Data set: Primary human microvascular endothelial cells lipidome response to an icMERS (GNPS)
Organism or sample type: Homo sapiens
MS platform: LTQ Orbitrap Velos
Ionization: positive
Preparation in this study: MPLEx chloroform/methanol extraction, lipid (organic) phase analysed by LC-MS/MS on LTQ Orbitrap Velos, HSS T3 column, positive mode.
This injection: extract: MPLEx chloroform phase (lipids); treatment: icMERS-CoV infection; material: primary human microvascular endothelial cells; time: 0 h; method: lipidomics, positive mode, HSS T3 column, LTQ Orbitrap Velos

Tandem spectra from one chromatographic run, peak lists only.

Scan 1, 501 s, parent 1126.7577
1109.8396|100%
1108.7831|29%
1101.3942|21%
1096.5549|64%
1094.7448|39%
1091.5507|22%
1090.5139|30%
1083.4774|31%
1082.6077|31%
1080.6859|61%
1068.6334|12%
1045.6370|24%
1009.5732|12%
996.8891|17%
952.1675|35%
933.9481|22%
931.6368|20%
843.8740|46%
833.3912|14%
830.2048|13%
798.1387|17%
772.7884|10%
767.5740|15%
756.5562|10%
575.4909|20%
545.4496|15%
404.1947|18%
403.2568|13%

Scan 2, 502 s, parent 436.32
421.4031|4%
419.3488|39%
418.3369|68%
417.3633|5%
404.4199|8%
401.3341|12%
400.3801|8%
391.3452|17%
390.4010|8%
387.3091|9%
378.4263|26%
377.3271|100%
376.3293|30%
373.3417|4%
362.3339|4%
352.3358|6%
337.1585|4%
335.3131|4%
334.3526|5%
295.6920|4%
293.2878|4%
248.2628|8%
227.2435|5%
222.2125|4%
219.1918|4%
204.1695|5%
165.2090|4%
99.1249|7%

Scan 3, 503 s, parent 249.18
231.1538|100%
221.1623|6%
217.1248|4%
213.1848|3%
207.1143|6%
205.1317|4%
203.1428|10%
193.1282|14%
191.1523|7%
189.1748|7%
179.0695|14%
177.1337|3%
176.1347|9%
175.1152|17%
173.2196|3%
167.1040|2%
165.1951|5%
163.1431|5%
161.0991|9%
151.0526|4%
149.0663|13%
137.1505|2%
135.0552|11%
127.0727|49%
123.1266|3%
109.1226|5%

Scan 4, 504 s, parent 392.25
392.2535|51%
374.2430|50%
308.1962|100%
207.1125|2%

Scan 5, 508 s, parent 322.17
305.1740|72%
304.1872|100%
303.3048|25%
294.1966|6%
290.1986|4%
287.2426|4%
286.2716|11%
280.2407|3%
277.2425|9%
276.1601|5%
266.2456|22%
264.2251|7%
263.2405|6%
262.2441|7%
252.2228|10%
251.2305|10%
248.0941|7%
238.0814|10%
236.1541|8%
235.1402|4%
234.2248|5%
220.1243|8%
210.1799|3%
202.9251|4%
192.1551|5%
179.1513|4%
149.1949|5%
127.0923|3%

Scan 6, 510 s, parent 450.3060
433.3187|34%
432.3559|27%
431.3335|3%
418.4243|3%
405.3140|5%
392.2372|100%
387.3369|2%
377.2844|12%
376.2637|13%
123.0375|3%

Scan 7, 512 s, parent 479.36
468.6763|2%
423.1322|15%
399.2776|2%
392.2532|100%
374.2430|48%
367.2656|4%
350.2445|3%
308.1961|66%
297.2014|2%
285.2491|2%
228.1111|2%
193.0616|8%
179.0473|3%
163.0514|5%
104.1338|4%
103.1306|31%
102.1273|80%

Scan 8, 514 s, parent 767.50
750.4609|14%
749.4442|8%
737.1238|15%
648.5026|5%
392.2502|100%
391.3706|8%
376.2691|8%
374.3121|9%
308.2436|3%

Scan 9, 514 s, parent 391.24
373.2334|3%
363.2452|2%
308.1686|2%
307.1839|100%
306.1806|77%
289.1774|22%
222.1231|3%

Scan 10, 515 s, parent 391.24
373.2647|11%
363.2863|3%
308.1616|8%
307.2008|62%
306.2204|50%
289.1820|100%
223.1260|3%
170.1643|3%

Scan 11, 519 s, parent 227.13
210.2481|11%
209.1214|69%
199.2323|3%
183.1675|3%
181.1173|7%
171.0999|4%
169.0944|21%
167.1479|4%
155.0493|100%
153.1217|6%
151.1446|8%
143.1144|2%
141.1318|4%
139.1814|2%
135.1471|3%
127.0573|9%
125.0891|4%
123.1577|5%
113.1074|2%
109.1423|4%
95.1186|2%
83.0860|63%
55.0317|3%

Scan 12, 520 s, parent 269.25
251.2275|100%
241.2851|3%
237.1611|17%
233.2490|80%
227.1975|4%
225.2762|6%
223.2305|11%
213.2604|8%
207.1995|4%
205.2399|4%
195.1366|33%
193.1649|7%
191.1931|13%
181.2068|3%
177.2078|8%
167.1591|3%
149.1708|6%
137.1779|19%
135.1599|4%
127.1230|28%
123.1489|27%
121.1225|2%
109.1392|27%
99.0944|4%
